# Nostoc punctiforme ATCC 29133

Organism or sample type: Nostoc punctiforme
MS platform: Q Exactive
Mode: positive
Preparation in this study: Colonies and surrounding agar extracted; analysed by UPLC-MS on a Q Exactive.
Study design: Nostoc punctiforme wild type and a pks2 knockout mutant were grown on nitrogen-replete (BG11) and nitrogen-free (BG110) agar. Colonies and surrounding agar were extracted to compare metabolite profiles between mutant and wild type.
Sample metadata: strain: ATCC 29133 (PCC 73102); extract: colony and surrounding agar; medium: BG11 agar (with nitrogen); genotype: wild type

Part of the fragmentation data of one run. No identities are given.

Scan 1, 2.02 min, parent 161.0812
55.9352:21
56.9655:7
57.9355:7
59.0498:5
72.0450:4
84.9600:30
101.9500:100
113.9637:5
114.9564:39
116.9722:6
117.9595:5
117.9796:19
119.9606:29
121.0162:5
128.9509:28
132.9672:19
135.9450:12
137.9702:12
139.0262:6
139.9820:28
146.9613:10
153.9557:4

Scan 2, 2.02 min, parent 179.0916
59.0498:14
101.9500:5
116.9718:9
126.9715:4
136.9309:34
139.0259:5
154.9415:77
155.9741:25
172.9520:100

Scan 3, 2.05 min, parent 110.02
56.9655:6
79.0184:10
86.0068:5
87.0044:100
88.0046:9
88.0234:7
96.0096:17
97.0098:7

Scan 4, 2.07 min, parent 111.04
56.9655:10
77.9991:5
79.0183:13
87.0044:100
88.0045:8
88.0235:14
89.0023:4
96.0096:21
97.0098:9

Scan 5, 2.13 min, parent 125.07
56.9654:6
81.0703:6
84.9600:100
102.9704:14
125.0708:45

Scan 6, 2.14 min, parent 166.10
84.9601:100
102.9705:17
120.9808:6
124.0869:20
125.9861:6
141.9784:5
143.9965:8
166.0971:9

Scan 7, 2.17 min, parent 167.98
84.9601:100
102.9704:17
107.0857:4
116.9661:7
120.9808:5
124.0869:15
125.9861:5
128.9507:5
139.9817:6
143.9964:8
166.0970:6
167.9766:13

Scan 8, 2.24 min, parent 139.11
56.9655:13
80.9455:14
81.0703:4
95.0859:6
98.9558:5
98.9844:9
114.9710:8
115.9701:9
116.9661:100
117.9660:4
139.1116:4

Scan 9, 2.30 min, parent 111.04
56.9655:17
77.9991:6
79.0182:23
87.0043:100
88.0044:8
88.0234:19
96.0095:17
97.0097:7

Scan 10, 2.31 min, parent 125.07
56.9655:8
79.0183:5
79.0546:4
81.0703:6
84.9600:100
88.0235:4
95.0495:5
96.0685:5
100.0245:11
102.0223:4
102.9704:15
118.0349:6
120.9808:4
125.0708:72

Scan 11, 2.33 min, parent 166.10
84.9601:100
100.0246:17
101.0253:5
102.0221:6
102.9705:17
116.9662:7
118.0349:12
120.0323:5
120.9808:6
124.0868:44
125.0707:4
125.9861:5
139.9818:8
141.9783:10
143.9963:8
145.0089:10
163.0196:11
166.0970:22

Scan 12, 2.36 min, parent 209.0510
84.9601:17
87.0444:5
102.9704:6
120.9808:5
121.9933:5
140.0037:7
143.9965:5
145.0090:77
146.0101:12
147.0060:4
163.0195:100
164.0205:15
165.0165:5
168.0251:4
168.0763:9

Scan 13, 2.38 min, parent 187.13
55.9351:12
83.0860:4
84.9601:8
88.0219:18
90.9480:5
105.9349:9
109.1013:5
121.9933:5
123.9453:14
128.9507:9
135.9449:4
140.0038:6
145.0091:100
145.0335:6
146.0102:17
146.0284:7
146.9610:11
147.0063:20
153.9554:5
163.0196:91
163.0446:10
163.9398:19
164.0206:18
165.0168:18
165.9812:5
168.0252:4
181.9503:20
187.1261:12

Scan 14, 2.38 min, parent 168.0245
84.9601:38
86.9930:4
100.0246:14
102.0221:5
102.9704:4
105.0034:5
110.0087:15
116.9662:7
118.0349:8
121.9934:9
124.0869:12
128.0191:100
139.9817:5
140.0036:7
145.0091:29
146.0116:5
146.0294:27
163.0196:22

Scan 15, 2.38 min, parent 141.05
80.9455:11
82.0142:21
95.0858:5
98.9559:4
98.9844:4
100.0246:100
101.0253:14
113.9637:12
116.9661:51
117.9660:5
118.0349:51
118.9625:5
119.0359:8
131.9740:5

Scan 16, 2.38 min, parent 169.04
84.9601:14
100.0245:8
110.0088:13
118.0349:5
121.9934:5
128.0191:100
128.9505:5
129.0203:16
130.0164:6
140.0036:4
145.0090:31
146.0116:5
146.0294:34
147.0062:6
147.0320:4
163.0196:24
164.0205:4
165.0168:4

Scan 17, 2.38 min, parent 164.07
80.9454:8
82.0142:12
100.0246:98
101.0252:12
102.0221:5
116.9661:23
118.0349:69
119.0357:10
123.0402:7
124.0869:7
139.9818:100
140.9817:11
141.0505:5
141.9784:12
145.0091:12

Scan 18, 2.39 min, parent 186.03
55.9351:7
84.9601:15
88.0219:13
101.9499:5
105.9349:9
109.1012:5
117.9798:5
121.9932:4
123.9453:10
128.9506:8
140.0035:4
143.9964:4
145.0091:100
145.0330:6
146.0100:15
146.0283:5
146.9609:8
147.0060:4
163.0195:96
163.0446:9
163.9398:13
164.0206:14
165.0166:5
181.9503:17

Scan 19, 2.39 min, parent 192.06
100.0246:6
105.9631:9
107.9600:6
110.0087:8
116.9662:4
118.0349:4
128.0191:100
129.0201:16
130.0164:4
139.9818:9
146.0294:39
147.0306:6
151.0348:5
167.9764:20

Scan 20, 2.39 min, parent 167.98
84.9601:31
100.0245:7
102.9704:5
110.0087:13
118.0348:5
121.9933:5
124.0868:7
128.0191:100
145.0090:35
146.0117:5
146.0294:33
163.0195:29
164.0206:5
167.9765:7

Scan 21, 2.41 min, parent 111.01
56.9655:15
68.9827:9
79.0182:19
82.0142:5
87.0043:100
87.0425:6
88.0045:6
88.0234:21
96.0095:19
97.0097:10
98.0075:4
100.0246:11
100.0501:10
105.0033:10

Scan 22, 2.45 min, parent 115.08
62.0244:4
71.0296:100
72.0284:14
80.0348:22
91.0577:9

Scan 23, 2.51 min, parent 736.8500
158.9636:40
226.9507:100
227.9540:4
362.9251:15
430.9124:5

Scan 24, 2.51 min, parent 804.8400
158.9636:31
226.9508:100
227.9541:4
294.9379:5
362.9250:24
430.9125:12

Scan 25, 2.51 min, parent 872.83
158.9636:30
226.9507:100
294.9379:7
362.9250:33
430.9124:22

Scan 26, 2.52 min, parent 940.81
158.9636:29
226.9508:100
294.9379:8
362.9250:43
430.9125:34
498.8999:6

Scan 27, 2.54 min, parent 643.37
90.9769:42
106.9507:11
158.9636:52
174.9376:8
226.9508:100
242.9247:18
243.9414:9
362.9251:7

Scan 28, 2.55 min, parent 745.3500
106.9507:8
158.9636:39
174.9375:8
200.9516:7
226.9508:100
242.9246:22
243.9415:7
294.9376:4
362.9250:16
430.9129:5

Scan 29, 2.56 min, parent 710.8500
106.9506:10
158.9636:40
174.9375:8
226.9507:100
242.9245:22
243.9418:7
362.9249:13

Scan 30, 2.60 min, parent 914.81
158.9636:27
174.9375:6
226.9508:100
242.9247:27
294.9379:7
362.9251:41
378.8990:7
430.9125:30
446.8864:5
447.9020:6
498.8998:5

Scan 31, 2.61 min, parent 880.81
158.9636:27
174.9377:7
200.9517:4
226.9508:100
242.9247:28
294.9380:7
362.9251:36
378.8992:8
430.9126:25
447.9027:4

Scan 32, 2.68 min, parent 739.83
158.9636:76
226.9508:100
227.9540:9
228.9552:10
232.9071:15
300.8942:55
362.9252:10
368.8815:51
436.8689:52
504.8563:27
572.8432:7

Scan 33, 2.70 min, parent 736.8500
158.9636:41
226.9507:100
294.9378:4
362.9248:15
430.9119:5

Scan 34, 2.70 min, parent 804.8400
158.9636:32
226.9507:100
294.9380:6
362.9250:26
430.9124:12

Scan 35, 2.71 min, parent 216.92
80.9482:100
82.9453:11
90.9770:35

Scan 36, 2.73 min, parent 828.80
158.9636:25
216.9220:60
218.9190:9
226.9507:100
352.8964:13
420.8836:4

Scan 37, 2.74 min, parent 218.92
80.9482:100
82.9453:94
90.9770:60

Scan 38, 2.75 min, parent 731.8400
158.9636:48
216.9220:33
218.9191:11
226.9507:100
352.8965:14
354.8937:5
362.9250:9
420.8839:6

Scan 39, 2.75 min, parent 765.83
158.9635:43
216.9219:31
218.9188:12
226.9506:100
227.9542:4
232.8969:6
300.8942:5
352.8960:15
354.8937:5
362.9247:10
420.8833:8

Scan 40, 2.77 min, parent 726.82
158.9636:59
216.9221:63
218.9191:19
226.9508:100
227.9538:4
342.8676:7
344.8649:5
352.8965:19
354.8938:6
362.9249:5
410.8539:7
412.8519:5
420.8834:8
